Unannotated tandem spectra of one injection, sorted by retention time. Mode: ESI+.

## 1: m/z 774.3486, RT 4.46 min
strong (>30%): 110.0686 120.0795 129.1033 132.0789 136.0747 155.0841 158.0445 171.1148 185.0898 200.1056 201.1234 209.0925 216.0963 217.0845 241.0788 273.0694 308.7252 388.0971 473.1848 501.1779 572.2200 623.2711
medium (5-30%): 169.0944 231.0568 258.1150 329.1862 473.2350 573.2257

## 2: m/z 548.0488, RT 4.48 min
strong (>30%): 110.0720 120.0799 129.1021 141.1015 169.0964 173.0934 209.1044 215.1416 223.1536 280.1393 298.1386 393.2243
medium (5-30%): 130.0864 147.1132 181.1064 185.0930 187.1431 201.1233 213.0843 226.1166 226.1563 227.1010 262.1370 286.1769 336.1634 365.2303 469.2602 533.2910

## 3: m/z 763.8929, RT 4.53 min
strong (>30%): 129.1011 136.0768 169.1331 173.1262 199.1070 217.0811 227.1006 231.0935 243.1337 249.1631 423.2223 566.2870 574.2930
medium (5-30%): 183.1104 185.0915 185.1665 201.1217 208.1028 216.0989 261.1240 284.1273 297.1597 301.1493 310.1378 383.2085 566.2255 677.9591 686.3357

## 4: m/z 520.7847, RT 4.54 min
strong (>30%): 110.0703 129.1013 133.0603 159.0920 169.1358 201.1225 226.1546 237.1338 350.2119
medium (5-30%): 130.0468 130.0653 166.0600 170.0629 186.1259 188.0688 199.0823 209.1397 211.1450 213.0854 229.1146 251.1433 255.1363 285.1915 287.1791 376.2596 414.2292 417.2489 471.2658

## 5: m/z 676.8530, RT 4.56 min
strong (>30%): 110.0701 129.1023 185.1265 235.1143
medium (5-30%): 120.0803 130.0491 136.0708 159.0787 173.1337 183.1496 185.0926 191.1156 201.1239 209.0920 211.1426 213.0854 226.1512 228.1364 240.1360 242.1443 244.1664 252.1271 298.2138 316.1258 326.1549 423.2005 606.3031 666.3510

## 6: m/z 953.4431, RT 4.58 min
strong (>30%): 129.1033 159.0758 186.0762 217.0824 283.1743 331.1189 402.1604 560.2180 665.2623 947.4282
medium (5-30%): 110.0720 130.1058 136.0741 138.0531 185.1307 191.0800 207.1148 229.1233 231.1126 244.0911 329.1557 374.1689 384.1553 470.2165 515.2488 879.9365 914.4138 948.4445

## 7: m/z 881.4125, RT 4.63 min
strong (>30%): 129.1034 136.0774 212.1011 244.1304 258.1067 283.1788 371.1918 716.3152
medium (5-30%): 102.0571 110.0698 132.0789 145.0675 159.0961 167.0793 185.0941 186.1225 187.0712 199.1072 203.0696 214.0895 225.0992 231.1214 245.0774 259.1113 295.1757 298.1375 314.1306 316.1065

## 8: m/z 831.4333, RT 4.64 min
strong (>30%): 110.0706 120.0825 129.1024 155.0801 159.0921 201.1209 216.0962 244.1633 288.1227 731.3857 731.8849 732.3840
medium (5-30%): 101.0715 115.0840 143.1195 162.0915 186.1232 211.1078 214.1136 215.1398 227.0653 227.1011 240.1339 303.1103 358.1714 387.1524 682.8897 781.9015

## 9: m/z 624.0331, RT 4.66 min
strong (>30%): 622.0289
medium (5-30%): 477.9875 540.0051
weak (<5%): 558.0146

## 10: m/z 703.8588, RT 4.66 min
strong (>30%): 110.0709 120.0812 129.1034 136.0746 169.1339 171.0752 185.1638 213.1582 227.1020 240.1355 296.1224
medium (5-30%): 141.1006 152.1422 155.0781 175.0957 183.1456 189.0872 201.0904 207.0861 207.1158 215.1392 217.1367 226.1539 258.1477 381.2071 429.1982 451.2831 654.3475

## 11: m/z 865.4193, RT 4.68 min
strong (>30%): 110.0717 120.0805 129.1021 133.0618 136.0759 172.0602 173.0906 175.0682 185.0939 211.1421 212.0997 240.1294 244.0876 260.1242 284.1296 301.1100 330.1789 770.3799
medium (5-30%): 130.0527 226.1194 227.1017 258.1105 292.1390 304.1237 356.1970 453.2065 466.2435 509.2386

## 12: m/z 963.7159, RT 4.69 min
strong (>30%): 115.0872 120.0821 126.0530 129.1023 136.0751 138.0541 155.0777 157.1320 175.1171 177.0320 189.0881 207.1088 226.1161 230.1115 231.0970 244.0921 341.1109 365.1535 373.2301 446.2694 503.2738 516.7552 529.7509 546.7933 787.4415 788.4324 858.4820 859.4777

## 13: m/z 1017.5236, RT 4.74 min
strong (>30%): 136.0745 169.0969 191.1003 270.1446 341.1808 359.1922
medium (5-30%): 185.1293 201.1093 226.1197 227.1526 252.1324 271.1409 288.1522 298.1423 332.1964 342.1862 360.1927 427.7145 428.2119 440.2122 472.2700 476.2467 617.2988 701.3090 771.8939 772.4103 814.4056 927.4906

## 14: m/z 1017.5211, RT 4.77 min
strong (>30%): 359.1911
medium (5-30%): 101.0695 110.0698 129.1020 136.0768 141.1022 152.0569 169.0968 173.0938 191.1035 195.1151 219.1107 227.1013 244.1296 270.1429 284.1244 314.1657 341.1794 342.1849 360.1912 718.3324 782.4713 814.3912 815.3958 827.4330 860.0837 927.4904 928.4972

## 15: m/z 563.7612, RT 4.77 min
strong (>30%): 110.0709 120.0798 129.1011 136.0756 235.1198 237.1222 265.1190 285.1321 316.1447 382.1458
medium (5-30%): 183.1144 187.1059 192.1027 201.1219 207.1333 217.1366 226.1531 238.1256 251.1515 261.1093 286.1403 382.1829 384.1855 400.1634 440.2040 481.2252 497.2196 529.2552

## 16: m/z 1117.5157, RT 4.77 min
strong (>30%): 129.1027 217.0799 245.0759 279.0997 330.1616 340.1444 358.1621 445.1961 556.2233 575.2368 622.0288 655.2886 673.3019 892.4055 1097.5184
medium (5-30%): 143.1147 199.0672 201.1239 243.1074 243.1350 427.1870 429.2334 546.2377 557.2293 574.2328 785.4402 1115.7283 1117.5251

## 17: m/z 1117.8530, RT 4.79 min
strong (>30%): 110.0686 129.1022 138.0524 148.0640 186.1223 217.0806 245.0758 330.1600 358.1633 556.2234 1116.0197
medium (5-30%): 141.1033 143.1180 168.0660 169.0945 173.1243 187.1279 272.1559 296.1264 340.1464 451.1436 458.2262 515.2449 516.2544 673.3074 892.4063 976.4949 1115.8595

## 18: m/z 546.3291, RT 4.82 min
strong (>30%): 129.1021 237.1344 242.1867 260.1958
medium (5-30%): 110.0726 130.1057 132.0789 136.0660 147.1153 159.0914 166.0601 171.1129 174.0578 186.1239 199.1067 201.1214 220.1051 226.1526 243.1685 244.1274 251.1496 261.1342 267.1836 269.1295 270.1739 350.2191 373.2863 546.3304

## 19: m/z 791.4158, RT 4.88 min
strong (>30%): 102.0547 110.0714 120.0814 129.1022 155.0811 159.0886 166.0604 173.0897 173.1286 186.1225 187.1081 199.0726 201.1221 209.1385 220.1121 226.1198 226.1493 227.1029 229.1161 237.1353 240.1320 254.1610 350.2148 356.1339 451.2668 659.3466 729.9384 742.3839

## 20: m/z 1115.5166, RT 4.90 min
strong (>30%): 129.1014 131.1159 242.1501 462.2608 864.4028 935.4395
medium (5-30%): 120.0828 121.0830 136.0732 155.0780 168.0623 175.1189 186.1274 199.1402 214.1520 216.0935 225.1203 243.1506 306.1478 334.1397 442.2277 541.7507 557.2882 585.2723 620.3395 735.3561 773.8129 786.8672

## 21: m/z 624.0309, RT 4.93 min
strong (>30%): 622.0287
medium (5-30%): 540.0049
weak (<5%): 477.9872 558.0146

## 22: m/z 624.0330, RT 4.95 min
strong (>30%): 622.0290
medium (5-30%): 477.9877 540.0046
weak (<5%): 475.9920

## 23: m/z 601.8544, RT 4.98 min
strong (>30%): 110.0704 112.0940 120.0815 129.1033 131.0895 133.0846 141.1030 144.0740 155.0818 155.1004 166.0860 177.1128 185.0897 185.1617 199.1028 200.1402 202.1234 209.1006 213.0848 234.0590 246.0693 251.1497 254.1410 297.0263 422.7849 467.1869 558.0067 566.2588

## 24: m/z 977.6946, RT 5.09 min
strong (>30%): 102.0553 129.1024 148.0592 183.1121 199.0719 217.0849 225.0958 231.0934 243.1031 243.1358 279.1004 342.2024 402.1482 416.1823 426.1841 429.1892 446.7020 492.7018 515.2346 559.2747 614.3076 615.7627 789.3580 802.2974 892.4002 915.3818
medium (5-30%): 373.1477 893.4141

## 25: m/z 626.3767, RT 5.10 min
strong (>30%): 623.0298 624.0317
medium (5-30%): 133.0854 478.9891 541.0058 622.0240
weak (<5%): 110.0711 129.1029 394.9684 477.9896 540.0037 542.0049 559.0203

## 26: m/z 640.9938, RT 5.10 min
strong (>30%): 120.0796 129.1017 133.0841 159.0899 227.1032 602.0195
medium (5-30%): 102.0551 124.0848 155.0834 155.1189 171.1125 177.1139 183.1487 185.0896 187.1480 200.1487 201.1207 208.1060 226.1535 227.1406 281.2032 289.1560 360.6887 397.2097 399.2339 408.1846 513.3108 610.6700

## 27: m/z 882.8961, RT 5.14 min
strong (>30%): 273.0730 388.0989 473.1906 501.1842 502.1887 572.2217 573.2232 643.2557 756.3410
medium (5-30%): 102.0569 129.1020 158.0451 203.0674 231.0621 250.1246 256.1680 360.1041 370.0868 389.1045 438.1799 455.1749 474.1883 525.2253 644.2573 757.3427 811.3060 812.3074 855.4166

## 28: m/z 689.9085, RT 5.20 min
strong (>30%): 110.0708 129.1020 133.0857 136.0737 144.0775 155.0796 177.1110 187.1414 188.0998 212.1406 602.0245
medium (5-30%): 102.0531 120.0809 130.0507 166.0895 202.0907 213.0896 226.1533 243.1320 245.0763 305.1576 399.1873 425.2313 436.1873 460.2425 539.2659 581.2421 587.1848

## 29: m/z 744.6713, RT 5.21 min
strong (>30%): 110.0705 129.0632 129.1005 136.0771 155.0786 183.1110 198.0934 200.0975 209.0939 212.1018 213.0855 226.1534 237.1219 259.1046 267.1093 269.1553 297.1528 300.1581 315.1650 325.1853 326.6898 474.2628 496.2614 678.3334
medium (5-30%): 104.0561 195.1194 200.1394 224.1041

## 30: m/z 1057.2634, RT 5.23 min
strong (>30%): 129.1018 169.0988 204.0891 316.1506 388.0979 501.1809 572.2162 643.2526 644.2544 756.3417
medium (5-30%): 120.0797 143.1174 185.1282 203.0659 231.0647 244.1256 256.1649 261.1064 473.1877 502.1863 573.2182 593.3522 615.6893 616.3455 622.0309 666.8682 757.3358 1057.2543

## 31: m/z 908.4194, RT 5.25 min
strong (>30%): 129.1034 231.0627 343.2141 388.1018 501.1882 572.2244 643.2642
medium (5-30%): 136.0759 158.0468 201.1219 203.0689 213.1595 215.1349 256.1684 260.1117 273.0747 344.2161 355.2370 455.1833 473.1923 502.1909 573.2279 630.2891 644.2666 756.3508 757.3480 827.3790 884.8789

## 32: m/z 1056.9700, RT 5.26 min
strong (>30%): 129.1039 187.1458 215.1411 260.1090 373.1940
medium (5-30%): 102.0586 104.0545 120.0809 149.0760 175.1214 201.1250 229.1218 243.0842 243.1370 261.1129 261.1615 300.1217 344.1834 374.1967 383.1588 401.1724 501.3122 520.2612 521.2700 619.3325 674.8967 675.3925 903.0246

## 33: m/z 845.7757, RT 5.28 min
strong (>30%): 129.1041 149.0760 187.1466 260.1093 373.1935
medium (5-30%): 102.0561 104.0541 120.0825 136.0774 186.1262 201.1251 215.1412 229.1226 243.0825 243.1370 244.0952 261.1117 300.1226 304.1176 344.1853 383.1609 401.1707 604.3902 668.9161 669.4164 732.9627 733.4637 796.9930

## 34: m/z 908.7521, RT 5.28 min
strong (>30%): 129.1039 185.1302 213.0885 229.1193 231.0647 273.0768 343.2130 388.1025 430.1478 483.1780 501.1901 572.2231 643.2631 756.3400
medium (5-30%): 101.0718 143.1206 171.1145 191.1181 201.1214 203.0668 301.1091 355.2356 389.0989 473.1946 502.2079 510.3049 573.2312 885.3770

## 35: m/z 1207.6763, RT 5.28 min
strong (>30%): 187.1447 260.1082 373.1934
medium (5-30%): 104.0531 129.1040 149.0770 175.1189 186.1270 201.1270 215.1402 227.1079 229.1214 240.1314 243.0837 243.1382 261.1109 300.1259 344.1867 372.1956 374.1986 520.2623 521.2667 604.3860 666.3781 838.5026 903.5411 943.5599 1017.5804

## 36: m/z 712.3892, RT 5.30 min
strong (>30%): 120.0829 129.1042 136.0772 240.1010 258.1116
medium (5-30%): 102.0566 110.0726 130.0671 143.1203 155.0820 159.0934 173.1298 183.0787 186.1258 201.0901 201.1248 228.1371 233.1689 235.1120 240.1367 242.1898 244.0944 244.1314 257.1999 329.1850 357.1817 358.1552 359.1616

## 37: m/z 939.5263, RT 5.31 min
strong (>30%): 129.1043 187.1457 260.1093 373.1945
medium (5-30%): 104.0545 136.0778 149.0761 157.0990 185.0934 186.1256 197.1332 201.1253 215.1411 229.1216 243.0822 243.1365 261.1116 261.1611 300.1232 344.1864 383.1591 401.1711 520.2684 668.9135 732.9582 733.4575 797.4921 890.7006

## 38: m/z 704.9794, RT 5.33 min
strong (>30%): 110.0725 129.1045 136.0774 187.1460 260.1091
medium (5-30%): 102.0566 104.0544 120.0825 149.0757 175.1208 186.1262 197.1308 200.1407 201.1249 209.0946 214.1573 215.1418 240.1362 243.0824 244.0950 300.1219 304.1165 373.1936 401.1702 453.8083 604.3892 668.9169 669.4142

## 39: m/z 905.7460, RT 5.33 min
strong (>30%): 120.0824 129.1039 240.1012
medium (5-30%): 101.0726 110.0720 129.0669 130.0520 130.0671 130.1079 136.0773 159.0935 173.1296 186.1267 201.1261 221.0955 233.1681 235.1093 240.1364 243.1483 249.1287 257.1985 258.1116 259.1087 261.1632 329.1500 358.1572 458.1902 480.2853

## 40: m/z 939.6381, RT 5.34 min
strong (>30%): 129.1048 215.1415 260.1100
medium (5-30%): 102.0564 104.0543 120.0825 136.0771 149.0761 185.0959 186.1259 187.1459 201.1246 228.1732 229.1210 243.0820 243.1376 261.1614 300.1221 344.1844 373.1928 383.1588 401.1708 604.3907 668.9113 669.4132 732.9608 733.4609 796.9897

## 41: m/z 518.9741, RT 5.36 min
strong (>30%): 120.0829 133.0871 174.0750 177.1112 188.1032
medium (5-30%): 102.0656 114.0576 121.0447 122.0672 124.9678 126.0545 129.1036 144.0366 144.0769 155.0980 161.0583 197.1705 200.0952 213.0468 221.1383 249.1534 341.2323 350.6713 369.1491 391.2114 394.2099 445.9913 507.2745

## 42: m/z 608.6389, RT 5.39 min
strong (>30%): 110.0717 129.1018 156.0755 267.1071
medium (5-30%): 120.0809 159.0939 173.1272 195.0773 201.1224 213.0862 215.1402 232.1100 237.1316 239.1158 244.1412 249.1004 253.0871 268.1065 271.1079 284.1523 302.1053 312.1564 328.1221 362.1832 372.1534 457.1665 531.9444 596.2722

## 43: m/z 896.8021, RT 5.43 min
strong (>30%): 120.0800 129.1010 207.1128 235.1080
medium (5-30%): 104.0548 110.0708 121.0846 136.0742 143.1185 155.0818 173.0918 181.1036 183.1522 187.1105 191.1175 201.0852 208.1158 213.0871 219.1143 240.1329 242.1483 294.1774 313.1885 339.1984 340.1996 450.2343 521.2736 622.0253

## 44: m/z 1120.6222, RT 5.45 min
strong (>30%): 104.0540 120.0815 129.1020 131.1179 136.0758 183.1493 199.1077 207.1130 209.0912 242.1491 292.0773 294.1815 305.0988 339.2007 422.2426 450.2325 465.1259 521.2714
medium (5-30%): 155.0836 181.0972 200.1051 200.1399 230.1131 235.1079 329.1477 340.1985 431.1402 536.1656

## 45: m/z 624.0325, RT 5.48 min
strong (>30%): 622.0300
medium (5-30%): 540.0049
weak (<5%): 477.9885

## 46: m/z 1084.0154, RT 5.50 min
strong (>30%): 155.0817 185.0926 226.1572 242.1134 254.1460 313.1844 341.1797 470.2229 541.2580 910.9271 911.4327 1037.4967 1037.9979
medium (5-30%): 129.1008 226.1198 243.1150 342.1866 612.2975 613.2985 669.3265 683.3307 684.3344 691.6787 692.0042 692.6735 812.3715 813.3823 1038.5045

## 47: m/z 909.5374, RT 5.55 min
strong (>30%): 110.0726 120.0804 129.1015 136.0755 143.1181 159.0903 169.1334 197.1283 201.1220 207.1134 226.1520 235.1077
medium (5-30%): 130.0643 137.0753 155.0808 159.1149 173.0873 173.1275 187.1454 191.1182 199.0694 219.1147 226.1148 230.1111 240.0966 245.0799 255.1123 263.1034

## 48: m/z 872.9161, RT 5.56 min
strong (>30%): 120.0819 129.1026 136.0759 137.0794 159.0907 207.1131
medium (5-30%): 110.0711 130.0636 133.0635 143.1181 169.1349 171.1111 173.1301 185.1629 186.1241 187.1453 201.1216 211.1406 213.0866 213.1619 226.1560 235.1109 244.0884 251.1028 291.1647 300.1374 312.1514 382.1006

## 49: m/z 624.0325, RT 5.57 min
strong (>30%): 622.0295
medium (5-30%): 477.9886 540.0048
weak (<5%): 558.0160

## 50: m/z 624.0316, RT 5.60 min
strong (>30%): 622.0292
medium (5-30%): 477.9883 540.0055

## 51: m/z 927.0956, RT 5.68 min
strong (>30%): 102.0557 103.0566 115.0865 120.0797 129.1016 132.0824 136.0744 138.0547 159.0918 172.0591 213.0836 217.0815 230.1143 256.1621 259.0909 270.1467 301.1016 316.1176 341.2159 343.2098 354.1672 355.2342 430.1460 431.1461 543.2276 614.2705 615.2668 685.3013

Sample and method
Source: Homo sapiens
Mass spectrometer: maXis
Study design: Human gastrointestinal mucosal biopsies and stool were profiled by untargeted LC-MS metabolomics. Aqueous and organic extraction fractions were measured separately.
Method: aqueous extract, maXis
Material: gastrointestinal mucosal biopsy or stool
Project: Human dataset
